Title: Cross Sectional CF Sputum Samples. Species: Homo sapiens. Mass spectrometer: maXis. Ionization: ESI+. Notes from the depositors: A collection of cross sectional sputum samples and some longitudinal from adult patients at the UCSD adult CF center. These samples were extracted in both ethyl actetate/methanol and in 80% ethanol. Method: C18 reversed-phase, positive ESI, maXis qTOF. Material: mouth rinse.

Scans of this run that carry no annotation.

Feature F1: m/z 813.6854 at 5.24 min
```
184.0610|100
185.0674|25
204.0773|14
274.0735|10
277.9509|7
292.0963|7
300.1111|9
351.9417|6
360.2093|7
366.1300|7
397.1815|8
424.1979|7
437.1888|10
454.6554|8
571.0757|8
588.1755|7
631.0268|7
813.6758|9
```

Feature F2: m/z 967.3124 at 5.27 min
```
173.0712|7
273.1560|9
293.9577|13
357.0469|9
437.0102|10
437.1907|100
437.2524|9
438.1917|27
439.2331|8
500.3049|11
511.1149|8
512.1619|7
529.1153|16
549.0922|9
551.1273|13
554.2750|9
556.2424|8
635.8798|9
```

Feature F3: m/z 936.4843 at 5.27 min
```
53.9492|13
86.0759|17
109.8975|11
142.9326|12
184.0652|13
211.9968|14
239.1125|16
258.1202|14
337.2676|100
338.2719|33
340.3067|13
437.1894|35
438.1932|19
517.9004|11
522.2729|17
522.2806|18
563.0142|13
859.9573|14
```

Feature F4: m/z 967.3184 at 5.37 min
```
86.0741|13
201.1119|11
321.3796|12
366.1193|13
390.3690|13
405.8774|12
409.2767|11
437.1920|100
438.1927|58
439.1920|29
442.8185|11
460.1869|13
494.1878|14
505.8294|11
515.1176|12
550.1038|11
550.2094|11
551.1393|12
```

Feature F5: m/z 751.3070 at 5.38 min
```
184.0619|11
218.1836|3
262.9398|3
335.2117|4
337.0981|52
337.1895|5
338.1013|8
338.2982|13
339.1123|3
339.2968|6
437.1909|100
438.1935|23
439.1977|6
```

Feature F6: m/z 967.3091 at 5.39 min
```
141.0563|9
158.9702|10
229.1057|9
328.1900|8
337.1019|9
370.3574|9
372.1729|8
413.2556|9
437.1892|100
438.1918|29
439.1947|9
440.1826|12
511.1116|10
520.0334|9
531.1351|11
550.9898|9
851.6531|8
921.9923|9
```

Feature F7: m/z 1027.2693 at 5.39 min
```
435.1754|11
437.1901|100
437.2408|17
438.1916|41
438.2495|10
451.1989|11
521.1901|12
526.8693|9
573.1099|9
589.4780|10
609.3442|10
611.0707|14
614.7194|10
671.0777|10
694.6818|11
752.1638|11
795.5252|10
860.9896|10
```

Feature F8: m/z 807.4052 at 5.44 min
```
173.0424|15
184.0630|24
225.8493|15
226.0136|15
243.1347|17
246.9031|16
282.1090|18
337.2598|16
367.9622|15
371.9196|15
391.1428|16
391.1862|52
393.1952|47
437.1866|100
438.1875|67
439.2073|19
513.0978|16
677.0589|16
```

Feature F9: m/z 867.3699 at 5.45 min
```
134.9838|11
244.0935|10
363.2945|11
390.0507|11
437.1878|35
438.1943|13
451.2066|50
452.2108|10
453.1634|100
454.1171|13
454.1650|23
521.8754|11
605.5610|13
611.7655|11
615.0150|11
663.2625|11
774.3228|11
810.6675|10
```

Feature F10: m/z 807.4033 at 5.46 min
```
86.0814|11
120.0600|9
136.9915|10
140.0474|8
142.9896|8
184.0600|10
236.8338|9
337.2660|9
390.2863|9
393.1983|14
396.1718|10
410.9310|8
437.1907|100
438.1897|48
440.9961|9
463.1723|10
603.5428|8
674.1759|8
```

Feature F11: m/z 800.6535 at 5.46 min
```
95.0651|14
112.0969|14
135.0634|14
177.1462|12
184.0607|100
223.1239|12
240.0879|12
259.2009|16
265.1331|12
437.1861|28
437.2411|14
438.1828|23
471.2935|13
492.2273|12
659.5950|19
676.0612|12
713.1034|12
800.6440|19
```

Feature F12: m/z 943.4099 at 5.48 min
```
136.0623|8
184.0602|9
335.3009|8
422.4020|9
437.1890|20
438.1914|12
452.1644|17
473.1433|100
474.1444|61
475.1568|9
475.2633|10
529.2039|61
529.2945|9
530.2060|28
611.1262|9
628.3674|11
877.6753|9
902.5723|9
```

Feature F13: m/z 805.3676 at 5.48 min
```
184.0595|13
196.8603|4
197.2231|4
257.0257|5
285.1590|5
335.9382|4
363.2905|4
370.1925|4
387.2601|4
389.1872|4
389.2304|5
396.1755|4
436.8145|6
437.1894|100
438.1917|21
439.2023|7
606.5840|4
707.4025|4
```

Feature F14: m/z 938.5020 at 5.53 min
```
93.0558|12
119.0686|13
135.0623|12
148.1127|13
266.2413|11
310.8609|12
339.2853|100
340.2829|32
362.9421|12
411.2735|13
437.1996|19
438.1896|13
451.1649|13
525.2863|12
590.2385|12
795.2836|13
816.5131|14
818.0419|12
```

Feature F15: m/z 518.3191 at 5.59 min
```
86.0778|10
99.0214|13
124.9805|14
134.9908|17
135.9928|11
146.9753|12
184.0605|100
270.2691|14
288.9011|10
293.1096|13
305.0838|12
322.0320|10
373.1554|10
373.2475|14
395.1003|10
459.2445|32
460.2555|10
460.8437|20
```

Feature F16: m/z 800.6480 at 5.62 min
```
104.0882|9
124.9849|9
143.0704|8
184.0622|100
185.0565|9
218.0660|9
264.9227|10
341.3085|11
371.1552|12
400.1464|9
421.2998|9
449.3511|9
485.2484|9
510.1437|9
545.4136|9
737.5424|10
796.6146|9
800.6445|11
```

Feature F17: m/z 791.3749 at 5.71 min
```
135.0070|11
155.0022|11
167.0002|11
184.0619|57
265.2434|15
314.9156|10
339.2845|13
340.2813|11
341.2942|14
407.1818|100
407.2484|11
407.2765|11
408.1871|24
477.8548|11
533.8143|12
587.4384|12
605.5462|81
606.5522|62
```

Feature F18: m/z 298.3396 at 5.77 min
```
81.0508|4
128.0666|6
133.0918|5
146.0537|5
156.1609|4
158.1785|20
159.0780|4
159.1858|5
170.9644|6
184.1964|5
186.2120|38
186.2413|7
187.2201|11
211.0831|5
216.0890|5
261.9093|5
282.2695|4
298.3401|100
```

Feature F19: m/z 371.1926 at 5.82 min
```
95.0313|12
96.0348|15
104.0415|11
133.0481|15
140.9980|14
147.0668|18
147.1012|14
151.0987|12
159.0080|100
160.0106|13
164.9101|15
215.0703|33
247.0842|10
272.1480|14
284.9979|9
295.0662|14
315.1586|12
351.2033|10
```

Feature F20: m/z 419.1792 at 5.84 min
```
119.9860|7
133.0553|13
135.0647|9
136.0693|12
146.9681|10
155.0888|8
157.0932|8
218.0750|11
220.9260|8
241.0531|12
246.9688|8
274.0998|8
285.0959|10
321.1411|21
331.2149|10
339.0281|9
341.2652|11
419.1793|100
```

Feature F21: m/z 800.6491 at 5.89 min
```
124.0731|4
175.0200|5
176.0498|3
184.0618|100
185.0633|6
187.8830|4
207.9809|5
281.1250|5
338.2590|4
340.1747|4
373.8929|4
401.6749|4
402.3565|4
419.1769|14
420.1808|4
537.4208|4
592.5707|4
800.6450|11
```

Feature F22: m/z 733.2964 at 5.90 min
```
151.0598|12
154.9947|11
175.0857|12
182.9858|12
184.0608|20
240.0510|11
243.0542|14
286.1095|11
301.1589|11
308.2867|11
336.2264|12
337.0888|11
339.2868|15
407.1839|12
419.1789|100
420.1791|34
439.0155|13
531.2358|11
```

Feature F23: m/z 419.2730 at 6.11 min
```
135.0069|10
141.0587|15
158.0615|11
158.0790|12
158.9551|16
159.1055|13
161.1180|10
187.1045|11
196.1693|12
205.0298|11
214.0802|17
241.0553|21
246.1135|12
283.0015|15
301.1279|13
339.0830|12
417.2904|11
419.2734|100
```

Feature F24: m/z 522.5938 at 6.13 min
```
86.0760|7
104.0964|5
134.9885|6
184.0620|13
190.9475|8
212.9561|7
233.1830|6
247.2283|7
252.8868|5
258.1125|5
309.1531|5
331.2186|6
342.3122|6
347.2733|7
364.2957|5
381.2673|5
427.3771|6
522.5917|100
```

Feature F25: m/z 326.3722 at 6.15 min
```
107.0420|3
119.0643|3
131.1766|2
135.0669|3
151.9970|3
153.9938|3
184.1961|6
185.1950|8
186.2110|46
187.2109|14
188.2237|4
193.0658|2
205.0838|4
209.1379|3
278.1629|2
284.2870|3
323.0994|4
326.3718|100
```

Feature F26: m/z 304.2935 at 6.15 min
```
80.0298|15
80.0443|10
81.0347|12
110.0539|16
113.0525|8
120.0643|11
128.9365|9
134.9861|6
144.0733|9
148.0958|9
212.2312|10
256.2551|8
304.2912|100
```

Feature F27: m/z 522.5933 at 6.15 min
```
89.0396|5
126.0585|5
133.0734|5
162.0480|5
184.0567|5
197.9749|6
205.0952|5
229.1116|6
267.2056|5
270.2788|5
294.0667|5
298.2988|6
324.8204|5
405.3206|5
460.7582|5
481.0667|10
519.2512|7
522.5927|100
```

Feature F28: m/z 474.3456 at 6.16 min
```
136.0322|43
142.9254|42
220.1200|37
231.9671|35
238.7344|50
277.1658|54
284.8504|35
297.9658|46
305.1462|37
307.1846|40
341.1469|34
359.9451|54
361.1832|37
428.2690|47
466.0560|37
470.9310|41
471.3194|38
474.3439|100
```

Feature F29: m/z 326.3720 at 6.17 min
```
110.0142|6
137.0892|5
143.0347|6
146.1064|4
146.8595|7
149.0553|4
162.1162|4
171.0033|4
181.9946|5
184.1993|4
186.2096|39
187.2139|13
204.0743|6
234.1217|5
243.0912|4
249.1447|5
299.3571|4
326.3719|100
```

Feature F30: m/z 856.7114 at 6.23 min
```
70.9218|7
86.0759|6
100.1046|6
158.8799|7
165.1017|8
184.0623|100
185.0636|12
345.2274|6
429.1746|6
513.0168|6
514.3459|6
720.6293|6
796.6249|9
810.5994|6
821.4968|6
835.6647|6
854.6865|11
856.7058|7
```

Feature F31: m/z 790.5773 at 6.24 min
```
83.0590|10
97.0870|10
123.0983|15
133.0711|24
177.1037|20
184.0615|87
185.0639|14
219.1154|10
268.2609|9
339.2823|20
341.2954|13
591.3564|15
603.5283|11
604.5640|15
605.5464|100
605.6495|14
606.5547|38
607.5592|23
```

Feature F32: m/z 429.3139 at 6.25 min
```
85.0093|11
135.1016|9
135.8745|7
165.0710|9
176.0551|11
180.1008|7
218.9388|7
249.1511|8
270.2722|17
272.1548|9
299.2850|7
301.1933|8
311.2874|68
311.3448|7
312.2939|30
324.3239|7
427.3973|7
429.3142|100
```

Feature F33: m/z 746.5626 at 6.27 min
```
89.0406|16
125.0405|7
133.0718|39
134.0729|15
140.0521|7
158.7972|7
177.1017|27
184.0618|100
283.1653|9
291.2474|7
353.2070|7
397.2408|7
547.3254|15
548.3380|12
566.0085|7
605.5341|9
606.5571|7
746.5613|19
```

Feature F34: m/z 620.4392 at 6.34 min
```
104.0923|9
133.0734|7
205.0953|7
265.1397|6
270.3069|6
323.7717|6
337.1034|8
340.1711|8
353.9585|6
393.0483|6
413.9793|6
416.2544|6
431.0795|6
443.3497|6
558.1476|6
571.8979|7
618.4846|9
620.4379|100
```

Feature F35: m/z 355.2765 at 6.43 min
```
103.0402|11
133.0896|8
134.0570|10
145.0823|9
146.9803|10
150.9964|10
151.9972|10
160.0751|12
161.0803|11
192.0398|8
221.0888|8
248.8534|10
267.2676|8
291.8350|10
307.9868|9
331.6530|11
336.3069|9
355.2768|100
```

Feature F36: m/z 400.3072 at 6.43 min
```
98.0809|7
103.9930|5
116.0915|7
119.0666|4
133.0873|4
201.1543|4
204.1030|4
214.9976|7
217.0939|9
312.2895|6
325.1004|4
326.7944|6
340.2887|4
369.4286|5
375.2707|4
375.3901|6
376.7973|5
400.3093|100
```

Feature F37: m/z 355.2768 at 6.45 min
```
100.0569|12
101.0438|9
118.8736|7
119.0687|9
133.0460|12
162.0532|8
165.0533|8
172.0841|14
177.1490|10
212.1040|9
218.1455|15
230.1481|8
235.1391|8
236.2195|9
241.0687|9
295.1623|8
299.1546|5
355.2760|100
```

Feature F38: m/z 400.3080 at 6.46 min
```
50.0549|32
86.0778|42
97.0802|41
101.0398|43
106.0447|38
116.0894|36
126.9935|28
134.0063|33
134.9839|38
176.0025|33
181.1002|31
187.0257|32
213.0751|29
217.0971|29
311.2914|30
327.3336|25
355.2089|26
400.3094|100
```

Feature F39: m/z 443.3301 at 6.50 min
```
87.9604|4
152.0805|6
161.0853|4
171.1335|5
181.0440|4
233.7511|4
261.1764|4
271.1655|4
291.1255|4
294.1317|5
298.3074|5
311.2861|7
312.1524|4
339.2736|4
416.0611|5
431.3150|6
434.0110|4
443.3304|100
```

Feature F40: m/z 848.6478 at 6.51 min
```
146.9678|21
181.0173|6
184.0619|100
185.0646|9
338.1007|6
341.2391|6
361.3385|6
525.2601|7
643.5947|8
644.6151|13
666.5718|8
787.5533|9
788.5660|6
789.5760|14
790.5778|11
791.5863|13
846.6331|8
848.6492|36
```

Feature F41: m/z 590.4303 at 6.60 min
```
94.0462|9
104.0912|14
125.0628|10
133.0780|11
190.9914|8
210.0820|10
219.1679|9
298.3024|9
304.7332|9
310.3005|14
327.9128|8
337.0978|22
393.1981|9
497.6628|9
587.5378|14
587.6453|9
588.5505|15
590.4300|100
```

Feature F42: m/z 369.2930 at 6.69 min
```
74.9616|6
107.0031|4
121.0599|7
123.0257|6
133.0483|8
134.9908|10
148.1080|7
244.2646|4
248.8188|8
282.8946|4
295.2204|6
313.1648|9
324.3173|6
338.1797|5
352.2441|6
361.9812|3
369.2932|100
```

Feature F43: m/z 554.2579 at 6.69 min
```
82.9250|5
107.0339|6
119.0666|7
133.0712|5
135.0671|5
186.8898|5
217.1076|4
242.2698|6
271.2506|5
296.8999|5
327.1949|6
403.1827|8
419.1786|7
420.1813|6
481.2460|6
521.3401|5
551.6270|12
554.2563|100
```

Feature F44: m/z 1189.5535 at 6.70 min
```
106.9496|4
119.0722|6
133.0552|4
159.0755|4
192.0177|4
337.1021|4
351.2076|4
531.2717|14
531.5066|4
532.2746|7
551.4895|4
553.2538|100
554.2571|42
554.3096|10
555.2559|9
723.5374|4
835.6599|4
1077.5135|4
```

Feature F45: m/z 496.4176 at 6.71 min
```
89.0641|8
133.0695|12
134.0774|15
150.9964|8
168.0347|8
175.1360|7
195.1194|7
239.1361|7
268.2925|8
283.1692|9
284.1688|14
285.1731|12
325.3586|7
357.1864|7
367.2730|8
379.1782|7
450.3385|8
494.5621|100
```

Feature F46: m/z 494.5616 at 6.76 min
```
133.0742|11
184.0575|10
207.0986|8
238.2277|7
242.2741|10
243.2771|5
251.0687|5
270.3112|5
281.1248|5
284.1728|5
297.1837|6
307.0972|6
364.1624|5
451.0084|6
478.4147|6
492.2975|6
492.5544|10
494.5617|100
```

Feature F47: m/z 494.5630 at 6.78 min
```
115.0974|6
133.0688|6
159.0980|6
160.0221|6
166.0841|6
167.0591|6
209.1005|6
242.2397|6
252.9530|6
268.2921|7
309.0865|6
324.0327|6
327.1320|5
420.7206|6
475.4673|6
492.5504|6
493.0215|7
494.5630|100
```

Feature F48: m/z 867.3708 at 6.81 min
```
184.0599|21
256.3159|11
266.8486|13
314.1613|13
337.0999|100
338.1037|38
492.3735|11
553.0967|12
553.2546|80
554.2547|14
605.5456|23
606.5585|13
666.5336|12
693.1375|11
737.5334|13
740.5318|12
796.6119|26
797.6279|12
```

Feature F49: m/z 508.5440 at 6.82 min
```
64.0454|2
92.8641|2
176.0525|2
200.1910|2
235.1390|3
240.2543|3
253.0985|2
256.2561|12
257.2561|3
284.2878|5
285.3003|2
285.3473|2
286.2951|2
289.2526|2
326.3303|3
340.3508|2
506.5129|2
508.5431|100
```

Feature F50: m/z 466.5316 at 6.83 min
```
109.0882|13
133.0711|11
141.1484|12
163.0993|10
164.1019|10
173.9931|12
190.9117|10
194.9238|9
195.1043|10
214.2115|12
239.1451|11
242.2381|23
245.1477|12
304.7644|12
350.3808|12
401.1532|13
434.1723|12
466.5320|100
```

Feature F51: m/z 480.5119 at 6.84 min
```
89.0471|12
122.0792|18
124.0111|10
134.0085|10
199.0309|12
213.0691|13
228.2286|11
230.2385|14
242.2676|11
285.9285|11
293.1607|10
294.3089|13
298.2954|11
327.0242|11
337.1055|10
346.2514|11
447.2552|11
480.5102|100
```

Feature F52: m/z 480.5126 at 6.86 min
```
88.0051|12
111.1013|11
121.0828|12
184.8758|10
216.9081|11
229.1839|10
233.0099|11
253.0384|12
256.2558|22
257.2618|12
258.2512|12
315.1942|11
333.1605|10
337.0945|12
362.0377|10
434.1889|10
478.2109|14
480.5114|100
```

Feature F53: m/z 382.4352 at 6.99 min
```
95.0651|9
97.0821|9
100.0727|10
114.0759|8
121.0707|8
177.0668|9
196.1136|10
215.2656|9
239.1124|11
239.1524|12
251.8192|13
278.1265|10
285.1894|12
324.3078|9
336.1425|10
341.2278|9
366.3683|9
382.4340|100
```

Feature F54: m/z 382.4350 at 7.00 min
```
108.0792|8
110.9379|8
157.0732|8
157.1754|11
158.1790|10
160.1856|7
184.1898|7
186.2081|12
204.0488|7
210.1079|6
214.2576|8
228.9882|6
234.8524|7
242.2727|8
270.3082|7
282.2627|7
333.1060|8
382.4345|100
```

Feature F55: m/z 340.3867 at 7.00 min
```
85.0826|15
91.0376|14
107.0667|11
134.0131|15
134.9884|12
137.8515|15
195.0959|10
199.0786|13
202.1082|11
222.0887|11
242.1190|13
270.2690|16
299.1750|10
303.1631|14
324.3181|35
325.3154|11
337.9856|10
340.3869|100
```

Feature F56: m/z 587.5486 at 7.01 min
```
87.9547|12
95.0360|12
111.0657|18
119.0686|12
162.0454|13
176.0498|13
178.1399|16
185.1435|15
198.1344|14
210.0791|15
265.9041|14
330.3181|19
332.3372|14
375.0970|12
547.3978|14
569.9359|14
583.3880|12
587.5457|100
```

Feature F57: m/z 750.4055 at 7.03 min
```
49.9705|12
117.0726|9
149.0799|10
184.0634|100
185.0687|11
214.1269|11
228.1500|12
298.3438|10
361.2693|14
385.2316|20
395.1876|10
605.5494|9
613.5258|9
709.3829|52
710.3808|39
711.3801|76
712.3903|13
748.6164|13
```

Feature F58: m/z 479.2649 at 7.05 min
```
85.0863|16
93.0520|16
102.0797|16
226.2439|16
228.2549|14
242.2795|15
247.9852|16
252.0433|15
256.2522|40
256.2849|17
312.3155|18
337.1002|16
341.7091|14
347.1879|16
351.1850|14
396.2312|14
477.3158|14
479.2635|100
```

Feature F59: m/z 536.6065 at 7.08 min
```
107.0276|11
176.0551|24
177.0510|12
177.1066|10
199.1207|10
256.2552|10
268.2628|15
270.3003|14
271.3093|11
281.2984|10
282.2712|19
284.2845|14
299.2949|10
302.9105|10
492.5528|15
493.5320|10
494.5279|11
536.6085|100
```

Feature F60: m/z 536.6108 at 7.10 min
```
108.9845|14
259.2651|14
270.3128|28
281.2883|15
282.2708|62
284.2863|24
290.9052|13
299.3025|24
302.3022|12
387.2294|12
396.4255|13
398.8158|13
449.0019|15
492.5461|48
495.2492|13
534.5522|26
534.6028|15
536.6094|100
```

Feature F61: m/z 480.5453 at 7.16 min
```
89.0414|7
109.0134|7
112.1031|7
119.9815|8
129.0787|7
130.1062|8
144.1234|7
195.1208|7
196.0995|7
221.2096|6
253.2090|6
284.2835|8
312.3135|7
337.0979|8
338.3436|6
450.0717|9
464.5089|9
480.5472|100
```

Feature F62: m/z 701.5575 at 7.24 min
```
69.0653|9
86.0834|8
117.0725|9
119.9054|9
161.1181|8
175.0227|8
175.0858|9
184.0629|100
185.0652|17
203.1753|8
214.1675|9
350.9319|8
364.8841|8
365.2651|8
369.3468|11
397.1698|10
489.0001|8
697.6611|9
```

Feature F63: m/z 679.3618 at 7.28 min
```
184.0622|12
215.1351|12
223.0411|25
241.0562|13
241.1845|9
271.1972|31
279.1077|34
280.1092|10
335.1702|33
453.1191|27
454.1272|8
509.1825|100
510.1882|29
565.2454|45
566.2485|13
621.3080|44
622.3145|19
643.2897|37
```

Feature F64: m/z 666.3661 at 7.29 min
```
215.1324|17
223.0398|19
271.1999|11
279.1062|34
335.1702|24
433.1499|15
453.1150|32
454.1138|13
509.1816|58
509.2488|12
510.1833|31
511.1832|18
565.2490|18
621.3104|100
621.3975|11
622.3097|80
645.2994|13
646.2908|15
```

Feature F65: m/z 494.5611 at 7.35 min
```
102.0676|7
124.0310|7
132.8625|10
133.0711|7
228.2458|6
242.2776|8
253.0392|7
270.3130|7
306.1221|7
307.1294|13
361.1869|7
362.1902|16
363.1895|10
418.2544|6
424.7957|9
492.5070|9
492.5374|7
494.5641|100
```

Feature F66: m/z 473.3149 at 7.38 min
```
173.0224|4
229.0894|5
249.0584|39
250.0608|9
305.1228|62
306.1259|16
361.1877|100
362.1901|16
363.1929|4
417.2488|19
418.2558|3
```

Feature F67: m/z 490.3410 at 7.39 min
```
249.0598|9
305.1230|32
306.1258|7
361.1878|100
362.1909|24
363.1943|3
417.2504|34
418.2526|7
473.3155|6
```

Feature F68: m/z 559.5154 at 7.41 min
```
97.0841|6
121.0861|6
180.1622|7
202.0263|5
222.1570|6
222.9577|5
226.9562|7
255.9084|5
258.0117|6
288.2797|6
316.3069|7
361.2362|7
393.2453|5
413.2581|6
414.2690|6
476.3000|5
554.6167|6
559.5148|100
```

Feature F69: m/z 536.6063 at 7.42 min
```
102.0777|4
228.2248|4
242.2862|4
246.2040|4
268.2912|5
281.2861|8
282.2711|100
283.2751|18
289.0802|4
299.2976|10
300.2950|6
310.3285|5
311.3063|6
344.9727|4
495.2922|10
496.3034|6
534.5550|4
536.6057|20
```

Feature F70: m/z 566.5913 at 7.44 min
```
103.9972|13
158.9522|15
206.8848|12
226.9412|28
233.1561|13
281.2917|27
282.2716|100
299.3044|25
300.3008|16
309.3188|15
310.3040|84
311.3116|23
327.3312|49
328.3310|13
464.5145|13
547.5451|13
564.6021|19
564.6520|15
```

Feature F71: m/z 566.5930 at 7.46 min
```
89.0398|17
99.0711|23
119.0689|17
253.1371|18
281.2889|24
282.2722|100
282.3138|28
283.2758|41
283.3098|24
299.2990|58
310.3052|100
311.1562|17
311.3034|22
311.3118|20
328.3312|27
341.0965|18
508.6510|17
564.6416|19
```

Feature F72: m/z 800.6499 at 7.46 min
```
99.0632|6
184.0015|5
184.0621|100
185.0677|24
186.0594|5
194.9916|9
216.9144|5
226.9447|6
295.1559|6
296.9860|5
299.0726|5
307.2585|6
314.0067|5
342.2981|7
395.3542|7
443.1122|5
499.0796|5
659.6041|6
```

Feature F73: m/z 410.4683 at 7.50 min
```
109.0573|7
128.0601|7
157.1259|6
184.0392|7
184.0607|9
186.2109|8
189.1335|7
208.9400|8
210.8785|7
214.2406|7
215.2397|6
216.9758|8
230.1544|6
261.1446|7
262.1447|7
282.2767|6
366.1617|8
410.4683|100
```

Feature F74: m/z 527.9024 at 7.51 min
```
102.0538|11
111.0995|11
118.0752|12
144.0617|19
176.0549|11
177.0990|25
188.0933|10
200.9374|13
264.0795|12
283.1725|11
298.0729|10
346.7776|10
377.2068|10
392.7928|10
515.0056|10
524.6008|100
524.6962|17
525.6041|63
```
